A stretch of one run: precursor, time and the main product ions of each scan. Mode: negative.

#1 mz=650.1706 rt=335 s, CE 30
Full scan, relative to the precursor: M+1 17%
61.9898 (100), 588.2114 (52), 590.1871 (52)

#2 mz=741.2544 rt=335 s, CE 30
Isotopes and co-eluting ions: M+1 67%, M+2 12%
587.1782 (100), 587.1976 (72), 723.2435 (62)

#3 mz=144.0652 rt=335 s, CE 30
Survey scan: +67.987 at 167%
99.9247 (100)

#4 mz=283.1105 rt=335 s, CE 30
59.0151 (17), 88.0406 (100), 118.9849 (4), 220.8876 (35)

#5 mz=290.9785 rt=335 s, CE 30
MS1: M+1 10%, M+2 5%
94.9798 (100)

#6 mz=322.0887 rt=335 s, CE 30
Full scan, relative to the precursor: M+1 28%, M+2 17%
88.0405 (100), 130.0659 (9)

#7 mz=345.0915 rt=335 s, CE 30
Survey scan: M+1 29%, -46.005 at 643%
59.0147 (14), 220.8861 (100), 238.8916 (11)

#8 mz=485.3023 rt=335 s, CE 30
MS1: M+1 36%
485.1282 (35), 485.2357 (26), 485.3108 (100), 485.3353 (17)

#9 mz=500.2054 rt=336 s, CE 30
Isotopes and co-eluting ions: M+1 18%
241.0819 (25), 257.1306 (26), 367.1742 (41), 385.1896 (100)

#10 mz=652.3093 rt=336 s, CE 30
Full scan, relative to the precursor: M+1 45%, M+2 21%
652.2997 (100)

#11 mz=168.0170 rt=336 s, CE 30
41.0153 (100), 88.0373 (84)

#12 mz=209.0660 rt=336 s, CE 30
59.0104 (100)

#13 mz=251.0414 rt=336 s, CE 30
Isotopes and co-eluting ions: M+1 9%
251.1443 (100)

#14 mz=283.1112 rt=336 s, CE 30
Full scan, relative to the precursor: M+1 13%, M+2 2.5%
88.0399 (100), 130.0587 (16), 152.0420 (8)

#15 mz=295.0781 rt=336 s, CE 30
59.0134 (100)

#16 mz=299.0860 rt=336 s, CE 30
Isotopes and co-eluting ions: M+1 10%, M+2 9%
88.0407 (100), 130.0645 (6), 201.0227 (5)

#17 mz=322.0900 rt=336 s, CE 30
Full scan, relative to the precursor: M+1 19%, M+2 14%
88.0398 (100), 109.0783 (6), 130.0603 (12)

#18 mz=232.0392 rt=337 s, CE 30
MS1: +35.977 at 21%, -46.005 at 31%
41.0148 (20), 57.9770 (73), 59.0125 (16), 78.9173 (38), 88.0425 (60), 111.0021 (95), 112.0128 (22), 139.0240 (100), 141.0079 (38)

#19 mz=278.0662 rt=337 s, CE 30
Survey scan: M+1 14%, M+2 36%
59.0157 (82), 88.0386 (100)

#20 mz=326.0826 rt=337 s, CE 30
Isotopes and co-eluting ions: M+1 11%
88.0405 (75), 127.0452 (60), 157.0592 (100)

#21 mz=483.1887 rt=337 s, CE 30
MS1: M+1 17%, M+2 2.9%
83.0097 (5), 88.0394 (31), 89.0273 (8), 101.0253 (16), 130.0615 (53), 142.0512 (100), 149.0350 (5), 149.0480 (23), 202.0645 (17), 358.8018 (4)

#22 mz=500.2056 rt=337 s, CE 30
109.0416 (7), 257.1215 (6), 385.1913 (71), 500.2112 (100)

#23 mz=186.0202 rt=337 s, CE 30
88.0366 (100), 138.9831 (84), 141.9810 (42)

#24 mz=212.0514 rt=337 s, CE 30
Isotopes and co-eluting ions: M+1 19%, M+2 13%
83.0007 (78), 88.0405 (97), 126.0460 (39), 168.0141 (100), 168.0274 (44)

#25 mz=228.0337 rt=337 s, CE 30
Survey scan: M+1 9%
41.0168 (9), 88.0411 (100)

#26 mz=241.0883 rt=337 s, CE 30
59.0157 (29), 99.0030 (37), 114.9721 (100)

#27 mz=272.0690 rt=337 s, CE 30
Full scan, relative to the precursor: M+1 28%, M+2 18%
41.0137 (6), 59.0157 (14), 60.9951 (11), 88.0434 (20), 168.0113 (48), 170.0289 (100), 212.0593 (34)

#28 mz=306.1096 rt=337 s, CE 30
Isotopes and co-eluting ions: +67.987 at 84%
88.0404 (100), 135.0247 (83)

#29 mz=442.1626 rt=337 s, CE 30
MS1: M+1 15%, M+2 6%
88.0386 (55), 119.0346 (64), 130.0599 (100), 161.0366 (74)

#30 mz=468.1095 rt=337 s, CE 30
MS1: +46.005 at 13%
88.0367 (41), 130.0607 (100), 299.0814 (13), 424.1916 (75)

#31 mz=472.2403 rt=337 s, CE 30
89.0262 (24), 119.0331 (14), 130.0634 (14), 442.2455 (100)

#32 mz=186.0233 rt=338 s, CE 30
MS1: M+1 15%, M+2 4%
88.0425 (100)

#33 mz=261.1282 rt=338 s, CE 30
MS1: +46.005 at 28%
60.9948 (4), 88.0400 (100), 116.9497 (5), 130.0642 (10)

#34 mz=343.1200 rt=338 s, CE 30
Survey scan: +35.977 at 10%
127.0516 (40), 169.0075 (46), 199.0567 (100), 283.2739 (15)

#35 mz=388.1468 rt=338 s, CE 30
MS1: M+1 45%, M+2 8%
131.0463 (10), 142.0454 (21), 228.0480 (100), 243.1075 (45)

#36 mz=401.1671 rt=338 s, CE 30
59.0136 (100), 130.0546 (74)

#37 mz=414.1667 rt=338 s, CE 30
88.0425 (21), 199.0508 (16), 241.0654 (17), 241.0798 (35), 289.9525 (100)

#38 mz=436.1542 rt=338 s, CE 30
88.0384 (48), 130.0613 (100), 241.0850 (32)

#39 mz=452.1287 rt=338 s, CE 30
88.0391 (48), 130.0598 (15), 241.0909 (100), 283.1133 (14), 289.9460 (29), 306.1901 (45)

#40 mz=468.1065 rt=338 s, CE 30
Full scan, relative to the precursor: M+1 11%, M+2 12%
88.0398 (46), 130.0611 (100), 257.0663 (16), 299.0778 (17), 299.0903 (25), 424.2003 (30)

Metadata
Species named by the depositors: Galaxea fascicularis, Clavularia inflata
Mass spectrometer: ABI Sciex 6600 TripleTOF
Treatment: control (27 °C)
Material: whole coral holobiont
Method: HILIC, negative mode
Time: 72 h
Title: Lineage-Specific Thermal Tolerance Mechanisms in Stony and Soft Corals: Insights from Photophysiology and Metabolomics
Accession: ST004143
